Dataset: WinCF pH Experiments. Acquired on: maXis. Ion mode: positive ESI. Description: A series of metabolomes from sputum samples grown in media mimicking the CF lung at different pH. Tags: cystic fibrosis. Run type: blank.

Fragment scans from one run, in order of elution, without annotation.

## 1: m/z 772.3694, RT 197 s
minor: 142.102,175.124,245.068,313.183,357.997,359.201,365.173,377.200,387.179,438.798,597.333,626.314,632.254,664.951
moderate: 183.151,211.148,415.186,512.234,625.321,675.149
major: 358.197,772.373

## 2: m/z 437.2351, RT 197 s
minor: 84.082,95.062,113.078,115.090,212.099,256.116,300.915,328.190,331.142,350.130,356.006,385.222
moderate: 86.060,111.104,120.085,197.125,285.202,286.876,292.054,341.220,399.817
major: 437.235

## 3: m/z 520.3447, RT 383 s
minor: 89.061,135.850,140.145,158.115,165.061,184.118,223.139,223.175,227.118,238.098,265.169,275.996,277.191,283.259,294.165,306.849,307.228,381.196,400.804,436.180
moderate: 325.140
major: 184.073

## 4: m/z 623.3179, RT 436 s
moderate: 89.059,102.057,144.078,149.133,184.076,203.053,264.309,284.019,341.308,342.110,349.117,349.237,443.257,444.250,469.693,533.733,560.349,568.232,605.309
major: 265.012,283.021,623.321

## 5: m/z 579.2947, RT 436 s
minor: 81.035,109.025,137.155,270.152,295.188,304.121,307.224,322.283,323.240,341.206,341.309,347.288,371.164,414.676,471.310,535.438
moderate: 99.044,149.025,155.009,293.213,319.231
major: 301.141

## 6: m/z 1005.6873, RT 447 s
minor: 97.030,104.104,112.049,184.072,264.264,310.218,445.130,457.320,482.329,504.303,546.351,674.112,720.552,737.248,782.565,807.463,836.545,884.562,908.633,990.338
moderate: 525.372
major: 524.373

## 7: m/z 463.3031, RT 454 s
minor: 121.063,127.036,127.123,128.039,155.107,164.826,164.930,170.112,195.101,209.124,233.103,277.155,282.292,293.214,323.182,332.308,337.166,377.194,392.391,401.242,461.327
major: 463.301

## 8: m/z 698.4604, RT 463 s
minor: 125.001,133.085,138.058,170.146,207.103,222.098,223.127,333.241,394.241,395.248,396.249,401.230,410.324,421.287,509.379,517.265,564.417,603.543,649.430,664.460
moderate: 185.077
major: 184.074

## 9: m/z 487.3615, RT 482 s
minor: 114.044,119.050,137.058,140.074,149.057,152.084,158.956,182.071,184.078,199.000,199.137,204.093,233.128,249.181,264.128,264.277,278.232,303.234,315.298,378.928,391.353
major: 487.362

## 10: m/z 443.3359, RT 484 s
minor: 86.097,118.095,135.138,137.139,142.952,148.122,168.083,176.117,213.094,216.116,235.108,235.209,237.130,289.249,315.245,361.319,363.294,387.200,418.206,440.487
moderate: 184.075
major: 443.335

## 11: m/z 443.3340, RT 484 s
minor: 81.076,95.056,95.088,107.081,118.086,134.994,146.985,151.098,168.083,205.046,218.149,230.145,246.187,251.099,257.027,257.205,263.211,272.933,296.998,307.221,440.504
major: 443.335

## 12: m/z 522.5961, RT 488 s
minor: 105.070,116.071,124.080,140.068,176.070,182.898,184.074,212.076,219.125,264.260,271.283,305.243,351.225,388.386,398.345,405.302,476.312,485.295
moderate: 86.095,167.105,270.319
major: 522.596

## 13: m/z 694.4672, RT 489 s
minor: 50.905,144.064,160.088,186.082,283.015,335.218,349.236,359.255,363.292,373.277,377.440,419.304,435.263,551.493
moderate: 74.958,185.080,329.243,363.256,388.250,691.365,694.463
major: 184.074

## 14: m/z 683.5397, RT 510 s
minor: 138.061,221.003,234.170,248.002,305.248,306.255,331.228,335.265,350.278,352.303,353.221,353.655,359.257,375.293,495.407,639.403,680.418,681.417
moderate: 352.253,354.270
major: 351.252,353.267

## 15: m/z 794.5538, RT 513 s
moderate: 185.073,249.128,268.159,277.207,341.300,387.364,389.319,494.569,495.411,536.437,590.419,606.481,606.557,617.515,636.530,651.533,658.456
major: 184.075,535.436,605.547,607.552,635.525

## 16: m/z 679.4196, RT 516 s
minor: 85.954,107.051,117.093,117.999,143.094,185.077,268.130,308.117,321.237,337.245,345.271,351.250,354.295,363.283,379.291,382.054,484.280,529.315,536.477,676.417
moderate: 184.073
major: 679.420

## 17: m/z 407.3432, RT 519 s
minor: 107.086,132.104,148.081,149.019,179.180,185.006,195.122,201.165,221.222,223.234,245.118,264.268,277.205,313.215,326.245,351.278,361.274,369.232,405.303,405.335
moderate: 184.073
major: 407.342

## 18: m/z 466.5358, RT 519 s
minor: 83.061,107.086,139.996,146.106,149.069,149.125,195.068,211.105,223.151,229.931,234.191,237.188,238.114,242.289,261.261,286.312,306.264,319.253,354.366,412.978,449.735
major: 466.536

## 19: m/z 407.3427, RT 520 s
minor: 83.099,86.099,97.104,105.070,123.079,124.087,125.001,127.117,128.125,139.111,165.148,169.085,176.984,195.121,221.065,222.038,282.119,338.147,356.975,361.254
moderate: 184.073
major: 407.345

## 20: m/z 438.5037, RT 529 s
minor: 96.092,98.104,135.116,147.113,148.076,158.075,158.122,159.144,164.971,179.103,180.107,183.091,185.006,203.089,242.296,275.229,298.273,327.269,331.302,337.302
moderate: 326.304
major: 438.501

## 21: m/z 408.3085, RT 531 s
moderate: 81.067,86.095,95.088,123.120,124.118,133.101,143.087,162.139,172.998,178.125,184.104,221.175,221.198,259.259,320.188,405.330,406.293
major: 124.999,182.086,184.075,209.142,264.265

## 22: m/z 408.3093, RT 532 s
moderate: 79.056,93.069,95.055,106.992,109.118,112.086,123.119,149.128,163.011,171.063,182.085,195.098,205.165,228.062,243.134,265.280,336.332
major: 107.089,124.998,184.073,250.174,264.269

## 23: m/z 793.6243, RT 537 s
minor: 164.008,185.076,222.181,266.173,339.284,352.286,405.296,407.277,408.308,413.292,466.527,607.548,652.539,758.530,772.551,790.563,791.558
moderate: 221.176,250.178,606.548
major: 184.074,605.549

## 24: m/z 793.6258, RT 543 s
minor: 136.073,178.122,185.079,192.135,206.148,222.176,251.184,355.281,363.310,406.330,408.309,607.553,736.533,790.558,791.625
moderate: 250.176,266.173,362.303,605.549,606.553
major: 184.073,221.175

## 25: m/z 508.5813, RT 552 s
minor: 116.073,120.082,126.005,134.072,141.129,142.161,183.131,199.092,204.184,254.284,263.166,264.270,276.209,278.033,283.325,371.377,419.290,464.540,476.228,492.546,506.331
major: 508.580

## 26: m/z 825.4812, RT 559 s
minor: 86.071,111.068,183.999,185.074,206.056,251.171,264.280,266.985,270.289,274.129,296.172,306.982,309.153,332.084,487.364,648.474,686.491,708.532,825.479
moderate: 305.982,522.602
major: 184.073

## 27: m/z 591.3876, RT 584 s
minor: 95.084,101.072,109.103,119.085,172.042,176.109,179.106,184.115,207.215,237.060,245.143,287.803,291.219,311.166,407.386,507.246,573.264
moderate: 184.074,223.222,479.263,517.324
major: 591.387

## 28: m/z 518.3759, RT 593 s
minor: 124.087,125.103,149.026,161.128,167.033,179.116,184.074,249.071,261.726,305.189,306.135,363.207,475.331,516.403
moderate: 132.104,305.131,362.194,417.254,418.257,473.316,474.320
major: 361.193

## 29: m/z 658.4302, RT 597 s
minor: 247.150,251.127,269.108,280.272,286.314,295.172,310.165,323.296,335.170,357.930,426.258,487.277,510.282,522.602,577.456,598.412,599.414
moderate: 246.147,274.145,292.155,293.161
major: 658.428

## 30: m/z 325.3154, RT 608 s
minor: 84.079,99.043,107.086,109.105,126.099,144.135,158.160,183.075,184.204,187.113,201.105,202.871,215.123,238.265,252.265,256.268,267.285,286.310,296.148
moderate: 266.281,285.295
major: 284.294

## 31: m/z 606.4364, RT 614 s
minor: 144.073,175.113,184.073,192.066,234.155,292.187,388.285,435.290,546.418,559.342,585.518,603.517,604.444
moderate: 262.148,277.163,304.159,322.207,323.169,425.403,434.284
major: 276.159,322.168

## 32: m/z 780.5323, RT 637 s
minor: 124.089,146.988,183.154,185.080,300.165,554.325,607.476,609.840,663.567
moderate: 86.099,116.068,118.088,346.170,422.375,495.270,551.334,552.332,608.392,664.457
major: 184.073,607.391,663.451

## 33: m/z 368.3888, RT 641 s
moderate: 88.077,101.062,101.096,123.117,163.116,172.167,175.148,184.072,185.082,193.124,199.148,201.168,205.123,208.169,249.228,256.113,296.180,305.096
major: 134.113,144.140,256.264,264.267

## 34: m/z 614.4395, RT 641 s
minor: 95.088,121.066,124.085,133.063,155.011,163.095,226.169,247.208,263.128,279.185,286.311,288.208,311.291,391.198,430.234,445.160,449.069,502.382,503.317,558.376
moderate: 502.322
major: 614.439

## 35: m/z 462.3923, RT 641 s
major: 76.100,107.090,109.101,124.096,133.102,139.111,141.066,165.120,174.142,190.125,225.154,230.253,231.090,240.260,248.864,360.265,413.414,419.316,420.349,451.102,460.402,462.398

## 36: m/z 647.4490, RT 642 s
minor: 125.081,166.143,182.058,184.018,252.277,264.308,279.218,281.135,292.296,315.291,352.251,359.232,500.490,535.326,536.323,543.477,622.670,645.495
moderate: 264.270,282.285,566.383
major: 647.445

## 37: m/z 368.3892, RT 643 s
minor: 88.077,93.069,105.068,106.066,142.119,184.074,185.079,252.269,256.276,266.138,327.370
moderate: 144.138,149.130,175.151,188.104,193.066,230.142,265.218,265.267,324.325,366.369
major: 368.388

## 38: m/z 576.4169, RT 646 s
minor: 111.085,161.944,251.056,254.293,280.315,284.300,286.318,308.115,363.237,364.177,476.289,538.588,573.448,574.451
moderate: 291.234,307.111,419.236,420.237,475.298,536.578,537.583
major: 363.173

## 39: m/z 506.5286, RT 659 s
moderate: 95.101,105.072,111.116,123.079,173.133,209.841,232.140,257.307,282.323,321.245,322.168,490.106
major: 95.086,135.117,240.264,254.282,256.267,270.286,284.295,286.302,492.559,503.408

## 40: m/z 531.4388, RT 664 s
moderate: 123.121,147.117,242.081
major: 97.095,109.107,113.135,138.069,149.159,152.082,177.132,208.172,259.280,286.314,294.304,320.291,334.345,361.299,482.409,487.426,528.540,529.462,529.555

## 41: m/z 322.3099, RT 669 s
minor: 94.061,95.085,100.021,104.917,121.104,122.064,165.055,173.096,194.166,195.140,205.159,222.074,222.104,233.121,234.103,241.144,263.201,265.130
moderate: 110.061,120.043,139.078
major: 322.311

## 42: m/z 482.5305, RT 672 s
minor: 101.074,120.089,226.254,230.247,233.252,240.266,255.287,258.281,282.316,286.309,297.327,419.277,420.271,438.294,452.276,464.520,465.523,478.022,480.471
moderate: 254.285,480.550
major: 482.531

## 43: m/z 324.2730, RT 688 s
minor: 93.067,97.014,99.016,100.020,112.021,112.087,113.022,124.113,137.095,138.032,144.095,167.105,174.864,210.150,221.175,251.206,284.293,295.171,307.234,322.308,322.343
major: 324.274

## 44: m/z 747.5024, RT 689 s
minor: 81.069,104.110,184.080,308.303,323.072,359.229,381.221,448.425,463.241,575.353,602.353,604.539,605.749,744.679,745.538
moderate: 251.094,269.099,271.107,603.533,743.529,744.543
major: 747.501

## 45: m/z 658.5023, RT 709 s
minor: 120.026,153.089,206.995,293.180,301.299,355.216,461.859,489.316,525.353,546.380,549.334,549.405,656.485
moderate: 179.075,207.066,226.080,243.082,244.089,337.200,601.448
major: 225.077,658.502

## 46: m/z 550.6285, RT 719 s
minor: 109.068,132.101,228.231,256.266,268.310,279.185,321.302,444.421,508.538,508.670,534.562
moderate: 101.069,115.091,118.085,254.283,270.316,282.314,338.296,464.511,492.552,535.553
major: 550.622

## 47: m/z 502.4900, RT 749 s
moderate: 93.067,124.089,145.075,159.071,165.058,193.104,197.013,207.120,246.823,260.169,264.157,316.184,335.206,367.225,455.337,457.396,459.260,481.540,499.364
major: 256.265,459.486,500.520

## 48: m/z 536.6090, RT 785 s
minor: 93.068,101.072,107.082,252.267,253.269,254.283,256.265,280.269,281.271,282.317,283.280,284.297,480.516,490.506,492.545,496.579,521.578,533.552,536.609
moderate: 265.271,282.280
major: 264.270
